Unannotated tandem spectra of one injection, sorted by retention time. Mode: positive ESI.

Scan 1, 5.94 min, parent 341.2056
81.0717 61
105.0370 844
106.0399 52
109.1016 68
119.0895 96
135.0855 75
137.0971 56
163.0809 999
164.0853 94
165.0465 57

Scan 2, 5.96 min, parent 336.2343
105.0377 678
105.0737 416
107.0906 487
135.0834 351
149.0647 792
163.0793 419
165.0963 389
197.0205 462
215.0302 367
336.2331 999

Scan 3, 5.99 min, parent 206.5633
77.0428 101
95.0538 181
105.0377 999
106.0421 73
117.0058 55
150.9898 169
160.9962 187
168.9977 77
179.0076 279
197.0196 659

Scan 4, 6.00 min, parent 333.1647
95.0528 11
105.0373 359
106.0408 28
149.0647 999
150.0681 112
160.9962 13
179.0074 36
197.0187 58
215.0295 87
285.0734 14

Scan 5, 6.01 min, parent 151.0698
77.0420 265
78.0456 30
95.0527 332
96.0561 39
105.0389 999
106.0418 166
107.0429 10
149.0648 169

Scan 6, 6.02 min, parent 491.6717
105.0372 397
149.0647 627
215.0295 107
285.0732 91
334.1073 999
335.1101 120
371.0918 134
389.1028 95
475.1212 298
476.1252 88

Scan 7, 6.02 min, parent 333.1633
95.0525 12
105.0372 321
106.0407 27
149.0646 999
150.0678 108
160.9965 12
179.0073 28
197.0186 51
215.0295 72
285.0727 11

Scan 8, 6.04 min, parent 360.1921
105.0371 309
106.0413 31
149.0647 999
150.0680 115
163.0797 16
201.1548 14

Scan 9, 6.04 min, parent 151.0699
77.0421 262
78.0451 23
95.0527 341
96.0563 40
105.0388 999
106.0418 156
149.0646 158

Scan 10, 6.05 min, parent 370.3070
85.0317 999
105.0375 115
107.0891 61
121.1044 82
135.1200 61
144.1063 183
149.0644 345
191.1862 68
311.2314 151
370.3074 678

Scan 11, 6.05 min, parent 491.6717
105.0372 451
149.0647 695
215.0295 131
285.0739 98
334.1075 999
335.1106 128
371.0925 137
389.1026 100
475.1220 323
476.1252 93

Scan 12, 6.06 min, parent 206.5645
77.0432 186
95.0532 274
105.0384 999
106.0399 99
117.0079 55
150.9899 156
160.9966 122
179.0076 388
184.0110 51
197.0195 698

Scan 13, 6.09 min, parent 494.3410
104.1111 227
105.0374 169
125.0044 70
149.0651 241
184.0798 999
185.0830 56
311.2695 53
334.1084 330
475.1223 92
494.3412 175

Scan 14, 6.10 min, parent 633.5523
97.1050 88
149.0652 999
150.0683 94
245.2347 207
263.2462 337
264.2493 87
281.2581 583
282.2609 122
299.2686 414
300.2721 92

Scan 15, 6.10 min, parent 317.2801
95.0888 10
105.0376 375
106.0410 32
149.0650 999
150.0685 103
151.0705 10

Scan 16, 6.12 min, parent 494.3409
86.1000 53
104.1109 250
105.0375 117
125.0043 73
149.0654 156
184.0799 999
185.0832 60
334.1082 235
475.1228 62
494.3412 176

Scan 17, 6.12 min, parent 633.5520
97.1049 54
149.0654 999
150.0685 109
245.2361 95
263.2459 141
279.2419 62
281.2573 257
282.2599 79
299.2683 188
337.1153 247

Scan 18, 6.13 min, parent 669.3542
337.1159 120
353.0912 66
353.2114 86
355.2284 135
371.2222 216
373.2401 999
374.2442 167
391.2510 299
392.2532 72
669.3560 159

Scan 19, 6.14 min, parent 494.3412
86.0995 54
104.1110 229
105.0374 90
125.0036 59
149.0656 119
184.0797 999
185.0827 61
311.2684 53
334.1087 166
494.3418 148

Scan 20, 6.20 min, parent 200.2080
74.0677 50
88.0785 157
95.0900 52
102.0955 71
200.2091 999

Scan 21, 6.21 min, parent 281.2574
81.0733 870
83.0897 385
91.0568 295
93.0728 317
95.0895 999
107.0908 290
109.1056 567
119.0900 330
133.1070 401
147.1215 276

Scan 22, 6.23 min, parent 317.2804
81.0737 38
83.0895 27
95.0894 48
97.1047 23
105.0377 393
106.0413 32
109.1053 42
123.1220 29
149.0651 999
150.0683 107

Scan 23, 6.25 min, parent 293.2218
93.0743 25
95.0527 121
107.0533 31
107.0883 32
121.0681 72
149.1010 30
151.1178 194
165.1337 68
177.1346 26
293.2217 999

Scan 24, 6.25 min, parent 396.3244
81.0743 97
85.0325 999
93.0744 92
144.1082 267
147.1231 84
149.0645 92
277.1122 83
355.2269 94
373.2379 113
396.3246 619

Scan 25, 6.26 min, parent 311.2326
95.0534 76
95.0889 62
105.0378 411
107.0907 76
149.0647 903
149.1007 67
165.1328 119
247.2138 61
293.2213 999
294.2261 159

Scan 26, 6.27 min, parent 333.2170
105.0374 313
106.0412 28
149.0652 999
150.0683 101
179.0062 22
197.0212 18
215.0315 41
233.0792 21
247.0946 21
333.2177 21

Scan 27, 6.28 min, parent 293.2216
91.0585 57
95.0530 186
121.0707 75
151.1182 364
165.1353 64
197.0183 47
215.0289 97
233.0774 55
249.0728 62
293.2213 999

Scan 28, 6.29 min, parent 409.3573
84.0844 999
105.0362 94
130.0902 589
147.1188 185
231.0408 99
233.0768 90
247.0943 100
281.1477 100
285.0734 77
409.3590 152

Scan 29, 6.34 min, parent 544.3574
86.1002 56
104.1110 240
125.0044 66
184.0796 999
185.0832 65
233.0867 25
258.1184 35
337.1158 150
526.3482 43
544.3579 208

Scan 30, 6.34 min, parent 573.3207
98.9881 41
155.0157 135
173.0263 34
239.2455 40
261.0457 28
261.1184 40
313.2844 999
314.2878 239
335.0861 24
337.1158 65

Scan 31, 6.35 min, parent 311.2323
79.0577 103
81.0752 77
93.0730 57
95.0898 84
105.0371 482
105.0739 58
107.0881 60
135.0846 58
149.0655 999
293.2218 227

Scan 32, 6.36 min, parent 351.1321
91.0558 55
93.0735 50
95.0533 69
95.0885 73
135.1214 94
149.0658 61
151.1176 109
329.2108 56
349.2158 50
351.1317 999

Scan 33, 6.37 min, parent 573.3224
98.9877 44
155.0158 145
173.0279 32
239.2452 37
261.0465 41
261.1190 30
313.2845 999
314.2881 212
335.0857 26
337.1159 67

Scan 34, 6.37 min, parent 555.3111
95.0889 56
98.9877 121
109.1059 47
155.0161 999
189.1167 41
239.2457 102
261.1192 78
313.2860 248
314.2876 65
393.2532 51

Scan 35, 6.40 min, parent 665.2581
333.2159 28
337.1156 846
338.1196 158
351.1321 999
352.1354 218
353.1401 35
353.2117 35
367.1879 31
663.3896 33
663.4518 119

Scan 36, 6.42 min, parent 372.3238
85.0320 999
109.1045 36
133.1042 40
144.1079 152
149.0648 76
211.2133 79
278.2259 40
313.2474 154
314.2503 40
372.3239 737

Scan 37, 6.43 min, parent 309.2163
81.0741 70
107.0892 80
123.0488 141
125.0996 82
151.1185 84
165.0962 866
166.0973 70
179.1118 117
193.1291 999
194.1317 109

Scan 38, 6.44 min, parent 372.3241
85.0322 999
93.0733 47
105.0381 128
109.1062 46
144.1070 118
149.0643 221
191.0646 45
211.2121 79
313.2475 207
372.3238 582

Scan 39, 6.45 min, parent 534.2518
105.0376 91
113.0643 35
149.0652 999
150.0686 100
193.0927 87
194.0968 13
347.1217 15
351.1571 42
417.1662 13
531.3865 16

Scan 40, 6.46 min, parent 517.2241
105.0374 115
106.0420 13
113.0650 32
149.0650 999
150.0684 105
184.0794 23
193.0926 64
233.0877 11
351.1575 13

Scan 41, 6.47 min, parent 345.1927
91.0587 50
105.0376 986
106.0402 86
149.0634 67
163.0815 999
164.0849 90
215.0507 57
233.0624 74
289.1266 370
345.1928 573

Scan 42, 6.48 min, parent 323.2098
95.0914 16
98.9891 10
109.0094 117
125.1009 10
137.0048 999
138.0085 37
139.0065 16
155.0169 148
211.0811 51
215.0306 22

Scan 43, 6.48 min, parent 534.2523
105.0381 79
113.0631 29
149.0652 999
150.0690 106
184.0788 21
193.0940 103
351.1578 23
361.2882 19
531.3833 55
532.3831 21

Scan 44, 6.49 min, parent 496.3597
86.1005 49
104.1114 232
105.1149 16
125.0049 68
184.0808 999
185.0842 66
258.1206 29
313.2865 49
478.3483 43
496.3600 194

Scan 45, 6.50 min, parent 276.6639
104.1104 543
112.9963 318
131.0072 302
154.9483 379
180.9647 320
184.0807 999
190.9719 281
198.9757 402
216.9867 460
228.9885 428

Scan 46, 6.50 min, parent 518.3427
86.1009 60
104.1115 477
146.9880 170
184.0812 71
313.2872 210
314.2892 47
459.2668 999
460.2696 239
478.3500 83
518.3430 156

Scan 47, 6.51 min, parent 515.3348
86.1005 84
104.1116 560
146.9880 150
184.0808 66
313.2867 253
459.2669 999
460.2689 130
478.3508 137
485.7978 59
515.3331 89

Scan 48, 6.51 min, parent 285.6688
86.0995 202
104.1108 554
112.9959 289
154.9488 270
172.9602 286
180.9641 232
184.0800 999
198.9746 235
216.9866 445
228.9870 197

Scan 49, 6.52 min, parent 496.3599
86.1005 53
104.1115 249
105.1149 16
125.0050 76
184.0809 999
185.0840 67
258.1206 29
313.2865 52
478.3486 40
496.3602 173

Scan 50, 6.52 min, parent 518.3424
86.1003 58
104.1114 475
146.9879 203
184.0809 77
313.2858 218
314.2891 54
459.2668 999
460.2697 260
478.3479 80
518.3422 132

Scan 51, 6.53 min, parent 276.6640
95.0910 236
104.1108 465
109.1067 209
112.9952 227
131.0072 306
172.9606 208
184.0811 999
190.9716 221
216.9910 239
256.0168 274

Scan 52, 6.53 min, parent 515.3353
86.1007 78
104.1114 633
146.9878 208
184.0809 87
313.2861 297
314.2909 54
459.2673 999
460.2696 171
478.3490 152
515.3336 80

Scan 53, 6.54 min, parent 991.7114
104.1115 109
184.0809 166
478.3480 37
479.3497 11
496.3600 999
497.3626 272
498.3666 48
518.3417 16
991.7108 145

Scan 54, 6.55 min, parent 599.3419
98.9883 47
121.1067 28
155.0166 155
173.0277 35
261.0464 31
265.2632 49
335.0857 35
339.3023 999
340.3061 234
341.3091 32

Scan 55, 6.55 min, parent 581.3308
98.9885 110
155.0163 999
184.0815 58
247.2491 60
265.2633 204
317.0753 51
337.1164 98
339.3026 286
340.3058 76
579.3724 147

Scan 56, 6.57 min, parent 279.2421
67.0580 367
79.0585 153
81.0735 999
93.0728 250
95.0894 991
107.0902 200
109.1048 337
121.1054 157
131.0901 172
135.1217 134

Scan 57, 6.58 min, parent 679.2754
335.2026 80
337.1169 999
337.2478 23
338.1205 190
339.1234 27
353.2111 56
365.1494 661
366.1524 145
659.3476 35
677.3603 29

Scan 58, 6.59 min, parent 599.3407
98.9874 39
155.0160 150
163.0815 34
173.0279 44
261.0448 38
261.1189 117
265.2634 41
339.3013 999
340.3047 260
365.1505 112

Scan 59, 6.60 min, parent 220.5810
77.0423 87
81.0363 63
95.0524 194
105.0384 929
150.9891 343
160.9976 120
169.0004 217
179.0067 293
197.0186 703
215.0309 999

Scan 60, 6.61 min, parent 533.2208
105.0375 999
163.0812 724
164.0841 97
215.0317 107
362.1416 836
399.1253 110
503.1557 979
504.1596 330
521.1684 115
531.3778 157

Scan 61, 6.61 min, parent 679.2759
333.2146 38
334.2190 31
335.2309 33
337.1168 999
338.1203 176
339.1233 26
353.2139 19
365.1488 594
366.1529 139
367.1563 15

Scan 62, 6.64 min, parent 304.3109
91.0583 916
92.0628 50
93.0736 34
105.0375 42
119.0916 38
133.1065 49
155.0937 32
212.2453 999
213.2484 135
304.3113 614

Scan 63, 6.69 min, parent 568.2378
105.0375 83
149.0654 999
150.0685 98
193.0930 109
194.0954 15
227.1822 16
233.0880 30
381.1081 36
385.1427 12
451.1515 20

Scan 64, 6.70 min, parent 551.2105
105.0377 114
149.0653 999
150.0687 115
163.0819 21
193.0930 73

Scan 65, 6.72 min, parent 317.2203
95.0888 13
105.0376 413
106.0409 24
149.0653 999
150.0692 128
215.0303 13
317.2187 24

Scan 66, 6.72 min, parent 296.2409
81.0735 430
91.0578 438
93.0735 775
95.0898 511
105.0742 397
109.1044 404
119.0900 440
135.1219 535
151.1171 999
179.1495 839

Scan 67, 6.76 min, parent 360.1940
77.0427 12
95.0524 17
105.0377 952
106.0412 67
160.9972 17
163.0816 999
164.0851 88
179.0086 36
197.0199 72
215.0309 102

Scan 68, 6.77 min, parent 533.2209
105.0377 878
163.0817 999
215.0311 126
301.1212 281
362.1414 681
381.1161 138
399.1262 489
503.1570 784
504.1611 247
521.1675 256

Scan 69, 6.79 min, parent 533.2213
105.0378 880
163.0818 999
215.0315 139
301.1208 280
362.1421 673
399.1263 523
400.1293 130
503.1567 865
504.1602 248
521.1678 210

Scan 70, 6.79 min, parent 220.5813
77.0431 107
95.0539 147
105.0384 999
106.0438 68
150.9891 229
160.9950 138
169.0012 113
179.0083 378
197.0197 514
215.0315 933

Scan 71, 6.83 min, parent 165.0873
77.0424 213
78.0456 21
95.0531 342
96.0572 29
105.0395 999
106.0424 167
163.0827 17

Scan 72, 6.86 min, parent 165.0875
77.0426 214
78.0446 38
95.0527 309
96.0556 20
105.0394 999
106.0436 130
107.0468 15
163.0812 18

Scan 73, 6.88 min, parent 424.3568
85.0321 686
95.0901 55
109.1049 60
144.1063 115
175.1546 61
319.2014 74
337.2170 278
338.2252 78
355.2314 99
424.3577 999

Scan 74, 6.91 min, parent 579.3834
89.0636 612
121.0694 600
133.0916 999
144.0827 280
166.0959 294
177.1187 507
247.2147 451
451.2473 388
495.2755 379
577.3593 309

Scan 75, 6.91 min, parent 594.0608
89.0634 539
121.0691 472
133.0913 999
144.0836 374
166.0958 282
177.1195 394
247.2142 477
407.2166 285
451.2471 380
591.4222 330

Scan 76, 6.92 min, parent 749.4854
89.0633 108
133.0910 178
144.0835 54
177.1191 101
247.2149 119
291.2429 88
746.4680 81
746.9735 66
747.4786 46
749.4771 999

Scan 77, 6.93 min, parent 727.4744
89.0636 76
121.0690 46
133.0912 156
166.0968 56
177.1187 96
247.2155 97
291.2425 80
724.4523 72
724.9584 59
727.4636 999

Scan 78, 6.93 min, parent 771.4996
89.0636 75
133.0908 151
144.0832 47
166.0969 47
177.1187 64
247.2151 82
291.2435 70
768.4810 66
768.9918 67
771.4911 999

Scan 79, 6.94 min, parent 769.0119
89.0634 518
133.0909 999
144.0826 295
165.0965 194
166.0967 257
177.1191 528
221.1460 190
247.2149 631
291.2431 488
451.2452 193

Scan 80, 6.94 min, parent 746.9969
89.0634 500
121.0695 214
133.0911 999
144.0829 240
166.0970 273
177.1187 551
247.2148 596
291.2428 572
407.2195 176
451.2458 214

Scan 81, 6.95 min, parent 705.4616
89.0640 86
133.0918 134
177.1201 61
247.2157 81
291.2443 65
365.1514 485
366.1544 90
702.4439 70
702.9470 51
705.4524 999

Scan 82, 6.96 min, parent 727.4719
89.0638 64
133.0915 126
144.0828 41
166.0970 37
177.1198 67
247.2161 79
291.2444 56
724.4577 65
724.9636 62
727.4664 999

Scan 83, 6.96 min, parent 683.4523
89.0641 536
121.0696 325
133.0913 999
177.1199 560
247.2155 644
291.2443 453
366.1546 309
680.4288 701
680.9310 486
681.4364 303

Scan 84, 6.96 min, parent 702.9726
89.0639 369
121.0695 177
133.0917 712
144.0834 199
166.0974 195
177.1200 348
247.2159 452
291.2442 349
365.1510 999
407.2204 161

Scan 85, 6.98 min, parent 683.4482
89.0647 72
133.0924 129
177.1202 67
247.2166 70
291.2458 56
365.1529 52
366.1565 55
680.4327 100
680.9358 89
683.4421 999

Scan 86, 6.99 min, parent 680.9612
89.0645 167
121.0702 103
133.0923 321
177.1210 143
247.2172 179
291.2447 141
337.1195 411
365.1531 999
366.1556 194
677.4759 125

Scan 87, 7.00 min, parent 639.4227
89.0645 65
121.0708 50
133.0926 114
177.1207 58
247.2172 77
291.2449 48
636.4033 130
636.9050 93
637.4097 60
639.4138 999

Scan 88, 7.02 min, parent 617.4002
89.0642 71
133.0914 101
177.1194 47
247.2164 71
319.2384 555
320.2410 105
614.3857 151
614.8902 80
615.3907 46
617.3973 999

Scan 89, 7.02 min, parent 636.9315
89.0641 310
133.0918 534
177.1210 280
247.2161 332
291.2434 252
337.1192 999
338.1232 378
365.1526 204
633.4460 531
634.4467 325

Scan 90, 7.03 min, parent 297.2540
67.0587 103
81.0738 316
93.0749 139
95.0895 358
107.0900 130
109.1058 247
135.1218 119
155.1497 268
169.1292 999
170.1323 115

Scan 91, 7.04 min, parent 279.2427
67.0585 187
81.0738 779
93.0742 276
95.0900 606
107.0894 186
109.1056 470
123.1216 184
135.1223 291
149.0294 387
169.1299 999

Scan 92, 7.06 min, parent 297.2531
81.0740 359
93.0733 167
95.0890 625
109.1056 313
135.1222 192
155.1488 268
169.1288 758
169.1650 343
183.1447 999
251.2461 189

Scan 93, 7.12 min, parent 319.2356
85.1040 85
149.0159 78
149.0651 115
150.0703 107
233.0739 99
255.1010 98
273.1095 110
303.1965 112
317.2072 92
319.2346 999

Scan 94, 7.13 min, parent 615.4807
89.0632 22
133.0905 40
177.1184 21
247.2144 18
291.2412 18
317.2200 10
319.2355 999
320.2382 206
321.2400 20
432.3694 11

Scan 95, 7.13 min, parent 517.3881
71.0886 5
89.0627 15
133.0904 17
144.0839 7
177.1180 10
247.2151 7
515.3382 20
517.3889 999

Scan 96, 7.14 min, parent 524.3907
86.1006 45
104.1111 257
105.1147 18
125.0045 58
184.0803 999
185.0838 65
258.1195 32
341.3174 47
506.3788 41
524.3904 212

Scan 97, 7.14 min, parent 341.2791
105.0379 931
106.0400 56
109.1064 51
121.1053 35
149.1381 40
163.0815 976
164.0855 53
173.1231 39
339.2316 135
341.2788 999

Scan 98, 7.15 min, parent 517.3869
85.1030 7
89.0628 26
102.0730 9
124.0875 7
133.0915 37
144.0835 7
177.1188 22
515.3391 33
515.3816 29
517.3906 999

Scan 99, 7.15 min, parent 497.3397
89.0642 108
133.0914 159
144.0824 42
177.1180 62
184.0802 97
241.2252 208
494.3288 213
494.8288 197
495.3353 158
497.3381 999

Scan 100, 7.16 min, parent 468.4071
89.0641 835
133.0903 999
177.1198 225
283.1842 448
339.2380 293
357.2447 356
371.2232 355
433.3484 261
465.3296 825
466.3310 249

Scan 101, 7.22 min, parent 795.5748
133.0913 11
792.6298 6
793.5625 18
795.5742 999

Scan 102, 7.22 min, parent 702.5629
85.1052 119
89.0637 488
113.1376 101
133.0912 999
177.1188 544
221.1466 192
315.3018 97
685.5355 296
686.5397 109
702.5624 452

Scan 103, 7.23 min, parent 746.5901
85.1052 91
89.0634 520
113.1375 99
133.0910 999
177.1191 586
221.1465 167
315.3010 105
729.5632 269
730.5657 125
746.5909 655

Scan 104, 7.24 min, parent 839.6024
89.0628 8
133.0910 15
177.1193 7
835.6480 6
836.6548 9
837.5833 11
839.6016 999

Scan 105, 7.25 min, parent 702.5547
85.1042 115
89.0627 465
113.1358 90
133.0898 999
177.1169 477
221.1447 119
503.3195 91
685.5279 245
686.5341 97
702.5551 374

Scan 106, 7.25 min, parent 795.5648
133.0895 9
792.6183 6
793.5490 10
795.5653 999

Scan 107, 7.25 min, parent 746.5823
85.1045 91
89.0626 439
133.0896 999
177.1170 540
221.1443 176
271.2710 89
315.2969 107
729.5552 284
730.5562 108
746.5823 622

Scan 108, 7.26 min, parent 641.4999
85.1045 147
89.0628 518
111.1195 59
133.0893 999
177.1165 463
221.1451 106
339.2317 68
357.2419 110
375.2547 60
639.4235 151

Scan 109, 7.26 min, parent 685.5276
85.1044 134
89.0625 713
113.1355 72
117.0940 83
127.1511 81
133.0894 999
134.0939 94
177.1167 461
221.1458 77
683.4551 125

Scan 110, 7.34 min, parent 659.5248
85.1031 110
89.0619 486
133.0884 999
177.1153 525
183.2137 127
221.1416 148
459.2890 115
641.4938 260
642.4972 95
659.5252 115

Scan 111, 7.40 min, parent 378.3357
71.0876 237
85.1038 321
89.0623 999
90.0637 79
133.0883 687
134.0915 73
151.0989 208
177.1178 130
195.1276 405
196.1286 57

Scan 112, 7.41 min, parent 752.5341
751.5307 999
752.5344 383

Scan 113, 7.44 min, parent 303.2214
71.0151 187
89.0253 999
99.0104 27
107.0882 24
117.0192 29
135.1194 20
145.0885 120
155.0719 31
205.0227 24
249.0457 23

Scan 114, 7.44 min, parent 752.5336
751.5299 999
752.5336 383

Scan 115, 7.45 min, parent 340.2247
105.0359 190
161.0670 101
163.0315 95
163.0784 192
207.0581 247
233.0746 144
251.0834 248
277.0996 207
318.2130 137
340.2252 999

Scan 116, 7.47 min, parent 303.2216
71.0153 170
89.0258 999
90.0286 51
133.1062 47
135.1193 74
145.0888 218
179.0033 51
205.0171 83
207.0597 46
277.0956 48

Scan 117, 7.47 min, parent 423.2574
89.0620 17
134.9862 98
152.9974 401
162.9820 330
180.9928 999
181.9963 43
199.0035 160
237.0565 46
255.0672 15
311.1311 16

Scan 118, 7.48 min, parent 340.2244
105.0358 230
142.1621 160
163.0775 267
207.0563 160
251.0833 206
277.1006 196
280.2686 560
298.2791 999
299.2820 167
340.2242 805

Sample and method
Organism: Homo sapiens
MS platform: maXis
Preparation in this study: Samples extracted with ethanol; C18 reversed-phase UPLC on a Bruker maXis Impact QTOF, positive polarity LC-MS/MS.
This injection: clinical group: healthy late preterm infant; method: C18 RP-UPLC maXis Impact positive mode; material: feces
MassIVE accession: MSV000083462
